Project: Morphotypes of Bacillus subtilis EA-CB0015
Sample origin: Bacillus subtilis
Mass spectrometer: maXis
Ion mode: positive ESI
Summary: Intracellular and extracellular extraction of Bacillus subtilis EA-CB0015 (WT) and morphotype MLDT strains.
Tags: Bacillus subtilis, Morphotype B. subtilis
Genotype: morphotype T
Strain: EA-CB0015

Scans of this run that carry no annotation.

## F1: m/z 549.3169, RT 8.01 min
strong (>30%): 549.3185
medium (5-30%): 123.1207 401.2318 483.2245 497.1799
weak (<5%): 96.0939 109.1007 165.1597 388.2323 391.2600

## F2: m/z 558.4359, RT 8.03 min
strong (>30%): 256.2625 558.4359
medium (5-30%): 257.2663

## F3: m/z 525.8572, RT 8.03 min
strong (>30%): 133.1037 199.1806 227.1761
medium (5-30%): 105.0748 147.0839 201.1232 328.1847 342.2014 384.2802 523.4648

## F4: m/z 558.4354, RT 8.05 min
strong (>30%): 256.2623 558.4360
medium (5-30%): 257.2661

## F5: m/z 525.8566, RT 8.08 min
strong (>30%): 133.1033
medium (5-30%): 130.0520 134.1055 147.0841 199.1817 201.1240 227.1801 245.1849 328.1903 523.4722

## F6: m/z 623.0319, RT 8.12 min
strong (>30%): 477.9879 540.0055 558.0159 623.0320
medium (5-30%): 331.9518 393.9690 413.9753 415.9719 455.9854 475.9937

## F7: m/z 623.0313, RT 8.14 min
strong (>30%): 477.9876 540.0051 558.0162 623.0313
medium (5-30%): 331.9531 393.9702 413.9758 415.9711 455.9861 475.9930

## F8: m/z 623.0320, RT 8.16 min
strong (>30%): 477.9880 540.0054 558.0146 623.0309
medium (5-30%): 331.9533 393.9685 413.9762 415.9701 455.9840 475.9930

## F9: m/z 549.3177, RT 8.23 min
strong (>30%): 549.3167
medium (5-30%): 315.1533 401.2246
weak (<5%): 97.1067 253.1368 287.1537 387.2216 402.2286 547.4060 547.4711

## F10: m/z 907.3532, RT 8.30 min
strong (>30%): 907.3538
weak (<5%): 119.0871 515.1931 537.4938 690.2451 767.2781 768.2933 769.3049 886.3810 887.3990

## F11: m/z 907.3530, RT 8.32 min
strong (>30%): 907.3468
medium (5-30%): 119.0888 124.0942 198.9723 242.1502 325.1723 537.4748 739.4562 740.4615 888.3808

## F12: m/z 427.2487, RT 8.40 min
strong (>30%): 179.0007 197.0122 213.0049 214.9856 217.0005 229.0011 232.9951 247.0109 265.0729 281.0704

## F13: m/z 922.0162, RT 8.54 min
strong (>30%): 922.0144
medium (5-30%): 239.2342 476.1993 523.4647 677.9827 753.4453 917.5723
weak (<5%): 240.2317 551.5105 755.4931

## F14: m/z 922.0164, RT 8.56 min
strong (>30%): 922.0113
medium (5-30%): 198.9777 523.4721 759.5438
weak (<5%): 292.2298 292.8150 397.9373 510.4489 524.4636 537.4923

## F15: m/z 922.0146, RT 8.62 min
strong (>30%): 922.0089
medium (5-30%): 124.0880 460.3061 523.4664 524.5011 537.4874 753.4537 754.4711 790.0103 804.4099

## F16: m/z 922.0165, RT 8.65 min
strong (>30%): 531.1717 922.0197
medium (5-30%): 99.0288 198.9719 243.8804 393.1532 532.1848 537.4957 538.4936 754.4929

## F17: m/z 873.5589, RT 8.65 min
strong (>30%): 873.5602
medium (5-30%): 560.4723 631.3491 632.3348 646.3375 671.4568 783.2720
weak (<5%): 129.1035 375.1123 710.6839

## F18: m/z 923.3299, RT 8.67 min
strong (>30%): 531.1736 923.3287
medium (5-30%): 532.1754
weak (<5%): 531.1025 533.1687 534.1729 537.4746 637.3459 753.4653 902.3557

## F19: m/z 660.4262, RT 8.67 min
strong (>30%): 133.1037
medium (5-30%): 134.1055 147.0832 149.0997 153.0920 171.0996 319.1869
weak (<5%): 123.0839 137.0990 523.4642

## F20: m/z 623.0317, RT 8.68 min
strong (>30%): 477.9881 540.0046 558.0154 623.0315
medium (5-30%): 393.9694 413.9770 415.9703 455.9839 475.9922 541.0073

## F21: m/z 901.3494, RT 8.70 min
strong (>30%): 219.1739 899.6083
medium (5-30%): 99.0318 119.0882 195.0014 220.1793 259.1618 523.4649 537.4926 823.2772

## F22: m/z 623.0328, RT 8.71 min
strong (>30%): 477.9874 540.0054 558.0154 623.0306
medium (5-30%): 393.9688 413.9737 415.9692 455.9857 475.9929 541.0063

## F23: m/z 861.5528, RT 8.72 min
strong (>30%): 415.1725 471.2351 527.2999
medium (5-30%): 163.1127 416.1763 472.2392 528.3036 563.2261 581.2363 619.2896

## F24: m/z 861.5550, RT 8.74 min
strong (>30%): 415.1717 471.2386 472.2417 527.3011
medium (5-30%): 120.9685 259.1699 416.1750 528.3099 563.2277 675.3674

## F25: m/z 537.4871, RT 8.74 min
strong (>30%): 282.2795 537.4881
medium (5-30%): 95.0927 109.1029 137.1356 167.0342 195.1026 223.0958 283.2754 310.1091

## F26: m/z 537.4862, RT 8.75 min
strong (>30%): 282.2775 537.4857
medium (5-30%): 95.0880 109.1079 123.1153 125.0248 195.1032 283.2809 284.2899 336.8038

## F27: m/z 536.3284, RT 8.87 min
strong (>30%): 253.0417 309.1036 365.1653
medium (5-30%): 147.1191 254.0451 271.0504 310.1065 327.1150 366.1691 421.2270

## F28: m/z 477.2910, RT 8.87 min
strong (>30%): 253.0430 309.1037
medium (5-30%): 147.1198 254.0484 271.0512 310.1058 327.1206 365.1670
weak (<5%): 195.0243 253.0035

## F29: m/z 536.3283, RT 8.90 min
strong (>30%): 253.0428 282.2764 309.1041 365.1651
medium (5-30%): 254.0443 271.0557 281.2898 283.2811 310.1035 366.1673

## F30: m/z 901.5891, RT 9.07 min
strong (>30%): 901.5886
medium (5-30%): 645.3472
weak (<5%): 299.2569 300.2639 313.2719 314.2770 631.3266 646.3533 659.3618 660.3661

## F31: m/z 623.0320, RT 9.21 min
strong (>30%): 477.9897 540.0048 558.0136 623.0307
medium (5-30%): 393.9690 413.9755 415.9711 455.9865 475.9944 541.0082

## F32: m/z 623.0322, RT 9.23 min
strong (>30%): 477.9870 540.0055 558.0167 623.0319
medium (5-30%): 331.9524 393.9717 413.9760 455.9842 475.9900 541.0074

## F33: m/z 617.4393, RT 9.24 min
strong (>30%): 393.9619 475.3741 475.9928 476.4099 477.9953 540.0081 558.0123
medium (5-30%): 352.9500 371.9557 615.4245

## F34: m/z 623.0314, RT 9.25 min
strong (>30%): 477.9888 540.0062 558.0148 623.0320
medium (5-30%): 393.9720 413.9757 415.9714 455.9853 475.9922 541.0099

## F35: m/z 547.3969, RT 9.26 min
strong (>30%): 547.3962
medium (5-30%): 109.0705 135.1183 149.0972 187.0797 205.0778 206.0863 235.1330 251.0963 295.1141

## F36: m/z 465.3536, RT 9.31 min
strong (>30%): 149.0983
medium (5-30%): 109.1081 131.0849 150.1039 177.0889 195.1038 196.1086 197.0912 225.0442 465.3488

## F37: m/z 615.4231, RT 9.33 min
strong (>30%): 393.2965 615.4229
medium (5-30%): 177.0543 179.1432 245.1135 394.2751 394.3051 409.2886
weak (<5%): 246.1208 263.1331

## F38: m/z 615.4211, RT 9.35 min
strong (>30%): 393.2921 615.4277
medium (5-30%): 151.1481 177.0520 217.1167 245.1198 393.2498 393.3267 394.2992 561.3851

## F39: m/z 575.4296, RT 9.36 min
strong (>30%): 247.1323
medium (5-30%): 205.1249 207.1019 225.1159 243.1319 247.0908 248.1342 289.1421 307.1571 575.4281

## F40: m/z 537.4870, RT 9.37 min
strong (>30%): 211.0583 282.2778 309.1031
medium (5-30%): 167.0383 193.0864 253.0405 281.2872 283.2808 299.3036 365.1751

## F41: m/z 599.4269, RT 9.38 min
strong (>30%): 599.4283
medium (5-30%): 109.1080 124.0915 160.0098 298.1527 311.2016 555.4337 581.4160 596.6323
weak (<5%): 253.1045

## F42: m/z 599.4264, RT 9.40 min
strong (>30%): 599.4268
medium (5-30%): 123.1199 168.1058 209.0749 263.1552 279.1311 309.1737 555.4224 558.0182 597.3654

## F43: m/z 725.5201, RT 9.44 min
strong (>30%): 725.5172
medium (5-30%): 109.1045 285.2422 469.2778 495.2673 497.3166 537.4872 551.5033 552.5060 559.4014

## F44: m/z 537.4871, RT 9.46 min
strong (>30%): 282.2794
medium (5-30%): 165.0946 253.0399 281.2923 283.2845 309.1003 354.8021 365.1698 381.8000 408.7893

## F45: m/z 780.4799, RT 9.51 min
strong (>30%): 780.4800
medium (5-30%): 344.1378 400.1992 456.2621
weak (<5%): 198.9728 462.1837 476.2352 536.2565 725.5250 734.4785

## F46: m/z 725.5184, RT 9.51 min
strong (>30%): 725.5159
medium (5-30%): 313.2749 469.2740 470.2770 483.2913 497.3050 537.4886 551.5024 552.5049 685.4283

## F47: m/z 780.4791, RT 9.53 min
strong (>30%): 780.4785
medium (5-30%): 344.1390 400.2018
weak (<5%): 198.9818 345.1483 434.1893 456.2650 512.3179 725.5056 735.4736

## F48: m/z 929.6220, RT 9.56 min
strong (>30%): 929.6200
medium (5-30%): 195.0033 198.9695 335.2050 341.1526 551.4969 566.5118 645.3429 646.3406 687.3834

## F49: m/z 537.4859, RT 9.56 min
strong (>30%): 282.2790
medium (5-30%): 253.0455 256.2665 281.2929 283.2784 309.1059 336.8022 365.1740 381.7914 537.4857

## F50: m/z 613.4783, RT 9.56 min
strong (>30%): 613.4801
weak (<5%): 179.0998 361.1962 362.2082 471.3491 484.4335 541.4617 569.4568 569.4954 570.4704

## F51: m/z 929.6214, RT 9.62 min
strong (>30%): 929.6207
medium (5-30%): 645.3426 687.3868
weak (<5%): 96.9268 124.0810 195.0029 301.2713 566.5129 646.3619 687.3338

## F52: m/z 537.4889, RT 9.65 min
strong (>30%): 282.2767
medium (5-30%): 253.0399 281.2887 283.2814 299.3049 311.3024 354.8102 363.7878 365.1596 381.7991

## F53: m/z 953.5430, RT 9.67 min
strong (>30%): 163.1116 563.2268 564.2341 619.2884 675.3555 731.4153
medium (5-30%): 415.1740 620.2880 676.3524 732.4171

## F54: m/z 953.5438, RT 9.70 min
strong (>30%): 163.1141 563.2228 564.2289 619.2919 675.3572 731.4123
medium (5-30%): 149.0623 620.2946 621.2881 732.4078

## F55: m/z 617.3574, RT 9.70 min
strong (>30%): 615.5790
medium (5-30%): 219.1733 317.0957 521.2262 540.0077 558.4286 570.4355 614.4940 615.4286 615.4831

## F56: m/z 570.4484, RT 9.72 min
strong (>30%): 235.1387 240.9783 341.0667 405.1427 514.3813 567.4393 568.4412
medium (5-30%): 299.3088 339.0568 568.4934

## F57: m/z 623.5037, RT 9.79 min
strong (>30%): 149.0972 191.1067 201.1636 229.1568 247.1674 257.1524 275.1628 477.9887 517.4612 540.0057

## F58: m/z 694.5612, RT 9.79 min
strong (>30%): 132.1026 523.4725 524.4717 537.4888 551.5012 552.5042
medium (5-30%): 207.2115 211.2095 307.1506 553.5062

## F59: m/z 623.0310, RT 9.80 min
strong (>30%): 393.9678 475.9944 477.9886 540.0053 558.0202 623.0339
medium (5-30%): 229.1577 247.1673 275.1631 455.9845

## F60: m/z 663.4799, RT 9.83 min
strong (>30%): 663.4807
medium (5-30%): 491.3300 495.2725 589.4458
weak (<5%): 237.1137 419.3033 439.2086 475.3953 476.3838 551.3201

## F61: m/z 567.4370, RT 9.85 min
strong (>30%): 567.4376
medium (5-30%): 149.0949 282.2788 283.2824 309.3242 310.3075
weak (<5%): 177.0893 195.1021 281.2854 315.1526

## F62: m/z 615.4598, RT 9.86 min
strong (>30%): 613.4796
medium (5-30%): 181.0818 485.3639 558.3839 558.4172 559.3932 560.4026 615.4659
weak (<5%): 263.1196 472.3578

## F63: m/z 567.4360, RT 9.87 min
strong (>30%): 567.4381
medium (5-30%): 282.2783 299.3053 310.3076 311.3054 467.3456
weak (<5%): 149.0952 283.2804 327.3338 469.3671

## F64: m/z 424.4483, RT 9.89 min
strong (>30%): 424.4475
medium (5-30%): 256.2605
weak (<5%): 102.0758 102.0987 184.2095 186.2217 200.2009 228.2307 257.2658 365.1898

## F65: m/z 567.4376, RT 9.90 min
strong (>30%): 282.2789 310.3086 467.3505 567.4369
medium (5-30%): 191.0611 207.2103 209.0815 281.2975 309.3259 311.3140

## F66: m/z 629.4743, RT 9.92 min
strong (>30%): 629.4745
weak (<5%): 175.0747 260.1346 261.1398 377.1934 393.2953 503.3646 583.4359 585.4916 627.4803

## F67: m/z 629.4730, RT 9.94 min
strong (>30%): 629.4744
medium (5-30%): 193.1608 249.1463 503.3706
weak (<5%): 261.1450 377.1902 393.2948 504.3773 527.3696 528.3640

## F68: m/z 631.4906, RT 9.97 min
strong (>30%): 249.1465 629.4739 631.4893
medium (5-30%): 279.1935 291.1502 384.1087 401.1106 417.2910 503.3731 504.3684

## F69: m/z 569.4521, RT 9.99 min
strong (>30%): 569.4531
medium (5-30%): 210.1252 317.1740 486.3667 567.4407
weak (<5%): 159.0809 201.0276 209.1109 310.3009 467.3247

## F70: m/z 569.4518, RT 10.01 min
strong (>30%): 471.3393 486.3668 569.4519
medium (5-30%): 467.3429 472.3477 487.3684 567.4381
weak (<5%): 445.3689 471.2825 486.2970

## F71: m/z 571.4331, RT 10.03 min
strong (>30%): 471.3430 486.3673 487.3647 571.4357
medium (5-30%): 175.0711 472.3448 488.3671 569.4562
weak (<5%): 193.0845 393.3001

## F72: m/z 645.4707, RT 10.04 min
strong (>30%): 645.4717
medium (5-30%): 153.0703 169.0970 267.1213 585.4510 643.5603
weak (<5%): 129.0732 197.0643 438.3328 499.6032

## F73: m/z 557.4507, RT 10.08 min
strong (>30%): 557.4531
medium (5-30%): 143.0006 147.1188 180.0602 243.0182 371.1713
weak (<5%): 201.0444 267.0807 305.1802 424.1935

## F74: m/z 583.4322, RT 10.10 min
strong (>30%): 163.1120 187.0631 209.1151 210.1258 282.2752 283.2822 284.2896 300.2993
medium (5-30%): 192.1046 221.1516

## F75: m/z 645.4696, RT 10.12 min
strong (>30%): 543.4008 544.4016 643.4536 645.4686
medium (5-30%): 223.0970 251.1256 499.3395 514.3606 515.3680 545.4073

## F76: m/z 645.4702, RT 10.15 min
strong (>30%): 543.3998 544.4036 645.4728
medium (5-30%): 223.0928 251.1256 499.3349 514.3600 643.4529
weak (<5%): 252.1309 515.3712

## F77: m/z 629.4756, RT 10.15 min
strong (>30%): 627.4647 629.4765
medium (5-30%): 231.0947 393.2856 486.4008 527.3768 563.4621 573.4024 574.4131 585.4413

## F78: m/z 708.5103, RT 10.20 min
strong (>30%): 495.2637 496.2678 551.3271 607.3903 663.4544
medium (5-30%): 439.2008 552.3302 608.3940 609.3958 664.4592

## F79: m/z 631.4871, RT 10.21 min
strong (>30%): 629.4737 631.4879
weak (<5%): 137.0631 177.0748 265.1939 379.2022 413.2928 563.4587 573.4043 629.5466

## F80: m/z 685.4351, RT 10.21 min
strong (>30%): 685.4348

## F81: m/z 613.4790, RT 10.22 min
strong (>30%): 613.4791
medium (5-30%): 361.1962 543.4462 557.4168 558.4208
weak (<5%): 247.1254 282.2725 362.1927 559.4180 611.5320

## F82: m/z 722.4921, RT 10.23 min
strong (>30%): 495.2641 551.3263 607.3900 685.4357
medium (5-30%): 439.2007 496.2678 552.3302 608.3941 663.4526 664.4577

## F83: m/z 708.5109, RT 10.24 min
strong (>30%): 495.2644 551.3264 552.3301 607.3898 608.3936 663.4528
medium (5-30%): 439.1999 496.2652 609.3992 664.4548

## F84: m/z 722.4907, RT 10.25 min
strong (>30%): 495.2633 551.3257 552.3300 607.3886 663.4536 685.4344
medium (5-30%): 439.2007 496.2664 608.3919 664.4548

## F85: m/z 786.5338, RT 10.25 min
strong (>30%): 124.0896
medium (5-30%): 123.0938 125.0850 495.2640 496.2669 551.3270 552.3314 607.3868 608.3940 663.4549

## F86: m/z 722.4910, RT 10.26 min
strong (>30%): 495.2640 551.3260 607.3893 685.4348
medium (5-30%): 439.2018 496.2671 552.3309 608.3941 663.4542 664.4546

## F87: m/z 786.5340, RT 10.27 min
strong (>30%): 124.0896
medium (5-30%): 123.0940 125.0854 495.2644 496.2683 551.3280 552.3273 607.3917 608.3986 663.4521

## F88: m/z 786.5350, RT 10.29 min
strong (>30%): 124.0894
medium (5-30%): 125.0855 495.2638 551.3276 607.3856 608.3936 663.4562
weak (<5%): 123.0941 496.2665 552.3290

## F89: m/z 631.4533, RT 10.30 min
strong (>30%): 563.4617 564.4716
medium (5-30%): 175.0768 177.0983 195.0989 279.1186 285.2577 442.7450 565.4702 629.4763

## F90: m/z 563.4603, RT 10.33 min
strong (>30%): 207.1017
medium (5-30%): 207.1423 221.1178 281.2945 282.2727 309.1593 310.3092 327.3306 560.5209 563.4653

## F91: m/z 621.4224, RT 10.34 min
strong (>30%): 477.9887 540.0071 558.0159
medium (5-30%): 289.9431 331.9535 351.9593 393.9689 413.9696 455.9870 475.9968

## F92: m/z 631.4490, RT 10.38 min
strong (>30%): 563.4604 564.4672
medium (5-30%): 195.0986 197.0820 229.2158 299.0706 307.2200 565.4666 629.4819 629.5544

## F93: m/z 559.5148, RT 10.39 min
strong (>30%): 559.5123
medium (5-30%): 116.0568 127.0618 143.0781 172.1097 197.0100 262.1458 267.0932 313.2807 421.3817

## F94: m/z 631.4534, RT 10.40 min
strong (>30%): 563.4627 564.4581
medium (5-30%): 197.0818 301.2143 321.2432 355.0837 531.3729 565.4831 629.4742 629.6023

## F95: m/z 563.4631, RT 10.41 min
strong (>30%): 560.5192 561.5222 563.4619
medium (5-30%): 207.1019 209.1183 282.2737 310.3113 560.4591 561.4091 561.4590

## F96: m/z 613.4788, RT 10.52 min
strong (>30%): 613.4808
medium (5-30%): 181.0840 455.3852 456.3799
weak (<5%): 182.0838 245.1166 282.2772 541.3951 556.4113 557.4103

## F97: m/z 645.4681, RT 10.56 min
strong (>30%): 577.4790 578.4785
medium (5-30%): 157.1054 225.0921 235.1299 487.3748 523.4821 579.4832 643.4613 645.4684

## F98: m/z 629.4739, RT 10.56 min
strong (>30%): 629.4770
medium (5-30%): 324.8069 473.3917 539.4429 540.4448 559.5263 563.4699 586.4761 627.4777
weak (<5%): 137.0612

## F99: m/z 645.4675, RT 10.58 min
strong (>30%): 577.4793 578.4939
medium (5-30%): 223.0939 225.0901 579.4942
weak (<5%): 219.0974 231.0306 323.1472 342.0102 391.1845

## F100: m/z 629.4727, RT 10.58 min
strong (>30%): 629.4738
medium (5-30%): 181.0827 209.0775 299.0632 539.4444 540.4595 585.4835
weak (<5%): 116.9861 253.0849 539.4059

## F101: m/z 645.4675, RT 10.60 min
strong (>30%): 577.4803 578.4853
medium (5-30%): 195.1044 284.1526 577.4074 579.4978 601.4362
weak (<5%): 123.0438 299.2578 587.5383

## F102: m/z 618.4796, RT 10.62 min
strong (>30%): 618.4756
medium (5-30%): 365.1872 393.9725 475.9887 477.9897 539.9987 615.4986 616.5077
weak (<5%): 245.9363 558.0114

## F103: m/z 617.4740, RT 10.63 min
strong (>30%): 617.4757
medium (5-30%): 614.4789 615.4973
weak (<5%): 200.0864 365.1917 455.3845 589.4482 613.4880 615.4170 615.5745

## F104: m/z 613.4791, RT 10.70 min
strong (>30%): 613.4786
medium (5-30%): 277.1334 282.2805 457.3673
weak (<5%): 181.0870 245.1199 307.1870 327.2832 361.1921 363.1672

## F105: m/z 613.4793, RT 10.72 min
strong (>30%): 613.4781
weak (<5%): 139.0378 150.1058 282.2799 299.2505 313.2675 315.1603 361.1969 362.1953 527.3698

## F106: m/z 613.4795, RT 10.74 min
strong (>30%): 613.4791
weak (<5%): 299.2536 361.1906 362.1945 527.3531 528.3615 585.4506

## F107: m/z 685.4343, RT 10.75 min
strong (>30%): 685.4351
medium (5-30%): 132.9865
weak (<5%): 313.1222 322.9233 397.1935 485.1851 488.8582 545.4692 587.5552 614.4857

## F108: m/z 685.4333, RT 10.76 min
strong (>30%): 685.4399
weak (<5%): 132.9907 229.2330 271.1129 297.1588 312.1419 614.4860 615.4969 616.5056 683.3198

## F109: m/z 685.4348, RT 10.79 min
strong (>30%): 685.4340
weak (<5%): 120.9906 132.9904 251.1330 271.1116 291.1125 305.0820 455.9541 577.4755 615.4809

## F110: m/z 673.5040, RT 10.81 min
strong (>30%): 627.4573 628.4647
medium (5-30%): 120.9701 123.0413 174.0601 251.1284 413.2328 583.4619 629.4706 671.4882

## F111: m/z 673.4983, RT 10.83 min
strong (>30%): 627.4540 628.4633
medium (5-30%): 181.0839 219.0885 509.4487 583.4644 629.4446 631.4548 671.5646 673.4962

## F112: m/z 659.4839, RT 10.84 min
strong (>30%): 591.4894 592.4948
medium (5-30%): 182.1878 291.1148 336.2152 337.2029 409.2103 591.4315 629.4746 657.5130

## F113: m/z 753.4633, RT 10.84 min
strong (>30%): 198.9758 753.4662
medium (5-30%): 132.9912 176.9943 193.0826 198.0660 224.0950 237.1067 537.5095 751.4910

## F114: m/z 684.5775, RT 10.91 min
strong (>30%): 183.0656 453.3579
medium (5-30%): 117.0500 167.1059 176.0625 179.0607 195.0644 209.1107 338.0557 407.3026

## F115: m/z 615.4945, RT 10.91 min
strong (>30%): 615.4933
medium (5-30%): 184.9754 457.3608 613.4819 613.5434
weak (<5%): 211.0940 214.1364 311.3118 325.2142 458.3576

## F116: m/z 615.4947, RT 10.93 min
strong (>30%): 615.4960
medium (5-30%): 457.3653 613.4798
weak (<5%): 195.1071 208.8967 211.0910 247.1360 417.2554 472.3932 529.3872

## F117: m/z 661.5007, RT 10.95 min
strong (>30%): 659.5184 661.5018
medium (5-30%): 545.4178 591.4919 592.4938 631.4876
weak (<5%): 409.2235 546.4248 551.3300 593.5040

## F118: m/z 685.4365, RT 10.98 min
strong (>30%): 615.4935 685.4345
medium (5-30%): 616.4960 617.5024
weak (<5%): 217.0482 244.0751 253.1146 517.4779 615.3759 616.3638
